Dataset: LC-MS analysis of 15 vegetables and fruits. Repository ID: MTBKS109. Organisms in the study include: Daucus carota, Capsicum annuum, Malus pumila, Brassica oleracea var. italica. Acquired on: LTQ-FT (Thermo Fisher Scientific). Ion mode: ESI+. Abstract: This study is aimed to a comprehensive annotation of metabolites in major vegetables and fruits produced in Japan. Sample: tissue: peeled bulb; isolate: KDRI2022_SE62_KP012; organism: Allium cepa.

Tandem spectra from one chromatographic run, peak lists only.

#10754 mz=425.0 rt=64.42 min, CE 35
407.3(100)
406.3(83)
315.1(24)
351.3(22)
177.1(22)
378.1(22)
215.1(19)
329.1(19)
325.5(18)
250.9(17)
195.0(16)
221.2(15)
366.3(14)
295.3(14)
393.3(14)
394.7(13)
365.2(13)
304.3(13)
388.5(12)
209.9(11)
299.2(10)
235.0(10)
379.3(10)
331.6(10)
370.6(9)
210.8(9)
339.6(9)
290.9(8)

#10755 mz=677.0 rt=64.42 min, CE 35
636.0(100)
658.5(58)
450.8(47)
617.3(40)
656.9(28)
330.9(24)
634.1(24)
623.4(24)
581.3(21)
597.5(20)
496.9(19)
659.3(17)
240.7(17)
515.3(16)
549.4(16)
494.1(15)
633.1(15)
653.6(14)
618.6(12)
266.7(10)
513.2(10)
298.9(10)
279.3(9)
520.5(9)
316.3(9)
378.1(7)

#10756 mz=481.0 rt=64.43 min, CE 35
462.4(100)
463.4(27)
350.8(11)
444.2(10)
447.7(5)
435.4(3)
396.4(3)

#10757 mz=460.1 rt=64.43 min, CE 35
424.7(100)
441.9(65)
309.3(26)
210.3(15)
415.0(11)
379.2(10)
423.4(9)
396.8(9)
297.2(7)
399.1(7)
292.6(6)
347.4(5)
279.1(5)
443.3(5)
337.2(5)
413.3(5)
400.4(5)
341.8(5)
226.0(4)
271.2(4)
405.7(4)
223.3(4)
170.9(4)
331.2(4)
211.0(4)
372.3(4)
224.8(4)
197.1(4)

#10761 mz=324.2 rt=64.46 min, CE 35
268.2(100)

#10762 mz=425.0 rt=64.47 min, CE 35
406.2(100)
407.2(68)
351.2(24)
367.1(24)
378.9(23)
337.0(21)
365.2(18)
325.2(17)
253.2(13)
311.1(13)
176.9(13)
293.0(13)
335.2(12)
384.0(11)
319.2(11)
408.0(11)
295.4(11)
259.1(11)
237.1(10)
389.1(10)
265.7(10)
321.0(9)
179.1(9)
214.9(9)
221.4(9)
235.0(8)
397.5(8)
349.3(8)

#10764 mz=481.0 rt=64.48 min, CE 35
462.3(100)
463.4(27)
444.3(13)
342.3(5)
426.5(4)
445.5(4)
350.9(3)

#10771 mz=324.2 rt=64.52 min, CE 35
268.1(100)
212.0(3)

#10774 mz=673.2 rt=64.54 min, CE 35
655.4(100)
548.7(83)
654.4(56)
471.8(47)
225.2(38)
610.1(36)
629.4(30)
614.1(28)
630.7(27)
496.4(24)
511.0(24)
642.7(22)
589.7(21)
541.5(21)
441.3(20)
493.6(20)
416.9(19)
277.3(19)
416.2(18)
387.0(18)
637.5(17)
391.1(16)
437.2(14)
526.7(14)
596.1(13)
593.6(13)
514.5(12)
609.1(12)

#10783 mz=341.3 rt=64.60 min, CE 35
323.2(100)
247.3(6)
305.2(5)

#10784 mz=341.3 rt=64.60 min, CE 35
325.2(100)
307.2(5)

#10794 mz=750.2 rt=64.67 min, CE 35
651.8(100)
426.4(71)
563.1(63)
513.2(57)
572.2(55)
728.1(47)
700.1(41)
717.1(30)
629.9(30)
730.4(29)
695.4(25)
371.3(21)
732.4(18)
454.1(16)
503.9(16)
543.6(15)
713.8(14)
719.7(11)
590.4(11)

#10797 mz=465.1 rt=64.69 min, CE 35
303.1(100)
335.1(14)

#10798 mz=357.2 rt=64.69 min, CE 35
339.2(100)
321.3(11)
311.0(4)

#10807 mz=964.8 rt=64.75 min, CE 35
946.6(100)
494.6(100)
896.5(99)
784.8(61)
936.5(50)

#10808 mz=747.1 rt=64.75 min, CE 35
316.4(100)
729.0(65)
716.7(54)
729.7(33)
567.0(29)
738.8(24)
492.9(23)
702.7(19)
711.0(17)
504.7(16)
401.1(16)
682.8(16)
635.3(15)
615.5(15)
324.3(12)
700.9(12)
673.4(10)
280.4(9)
379.2(9)
431.2(9)
432.0(8)
307.6(7)

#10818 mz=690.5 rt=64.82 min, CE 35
316.2(100)
510.3(23)
600.2(19)
572.4(15)
281.2(14)
662.3(13)
599.6(13)
673.6(13)
658.2(11)
499.5(10)
349.3(9)
598.3(8)
628.2(7)
654.4(7)
527.8(7)
255.1(7)
348.6(7)
644.0(6)
580.7(5)
531.5(5)
636.6(5)
672.5(5)
529.5(5)

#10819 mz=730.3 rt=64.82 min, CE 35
316.3(100)
576.3(10)
711.8(10)
596.8(7)
449.9(7)
694.2(6)
706.8(6)
262.2(4)
671.1(4)
280.3(4)
415.0(4)
665.7(4)
397.2(4)

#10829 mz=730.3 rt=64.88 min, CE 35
316.2(100)
280.3(9)
711.7(7)
298.4(4)
285.1(3)
630.2(3)

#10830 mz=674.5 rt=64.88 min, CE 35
316.3(100)
656.3(38)
644.2(27)
607.7(13)
575.7(12)
291.3(11)
512.5(10)
643.4(9)
449.2(9)
594.5(7)
608.7(7)
245.3(7)
631.2(7)
358.8(7)
390.3(6)
495.1(6)
583.7(5)
596.3(5)
657.3(5)
233.1(5)
225.1(5)
504.3(4)
539.6(4)

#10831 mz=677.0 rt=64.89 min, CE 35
316.3(100)
317.4(11)
658.7(10)
562.6(8)
429.9(8)
568.3(7)
581.1(6)
645.3(6)
299.3(5)
262.1(5)
659.8(5)
454.3(5)
641.1(4)
273.9(4)
452.5(4)
298.4(4)
436.4(4)
245.1(3)
395.0(3)

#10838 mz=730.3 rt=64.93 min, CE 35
316.3(100)
693.6(7)
298.3(4)
396.1(4)
280.3(3)

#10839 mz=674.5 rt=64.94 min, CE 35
644.3(100)
657.3(81)
316.4(56)
645.6(23)
643.3(22)
616.3(21)
589.0(21)
318.1(16)
584.1(15)
326.5(14)
273.2(14)
532.7(13)
552.4(12)
512.0(12)
306.0(11)
384.2(10)
329.6(8)
511.1(7)
411.3(6)
628.6(6)
654.3(5)
592.3(5)

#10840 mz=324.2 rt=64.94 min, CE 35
268.1(100)

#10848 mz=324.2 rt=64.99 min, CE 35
268.1(100)

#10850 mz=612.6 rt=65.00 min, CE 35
594.0(100)
595.4(52)
594.8(51)
577.1(40)
316.3(39)
513.9(39)
566.0(33)
440.1(31)
364.4(28)
450.8(28)
533.3(27)
553.9(26)
570.8(26)
539.6(16)
529.9(15)
470.5(14)
548.9(14)
267.2(12)
193.5(12)
353.1(12)
488.9(11)
325.0(11)
531.0(11)
271.1(10)
482.8(10)
508.3(9)
562.5(7)
452.5(5)

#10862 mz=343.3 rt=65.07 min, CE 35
325.2(100)
307.3(5)

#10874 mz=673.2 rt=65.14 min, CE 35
626.8(100)
655.0(45)
653.4(42)
459.5(41)
307.4(40)
393.8(30)
631.6(28)
569.1(28)
342.9(27)
512.7(26)
272.0(26)
637.4(24)
476.2(23)
381.2(18)
438.6(18)
499.2(16)
392.5(16)
485.1(16)
431.0(15)
316.2(13)
291.1(12)
238.4(12)
655.8(11)
313.2(11)
553.7(10)
538.7(9)
612.8(9)
437.1(6)

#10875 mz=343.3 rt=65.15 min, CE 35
325.2(100)
307.1(5)

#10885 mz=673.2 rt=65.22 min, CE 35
655.1(100)
542.9(44)
293.0(20)
451.4(18)
237.8(16)
567.0(12)
437.2(12)
488.1(10)
428.9(10)
367.1(9)
636.8(9)
296.8(8)
493.5(8)
316.4(7)
569.3(6)
562.0(6)
541.4(6)
641.1(5)
199.1(5)
599.3(5)
501.3(5)
524.6(5)
427.3(4)
462.9(4)
399.4(4)
500.7(4)
413.1(3)
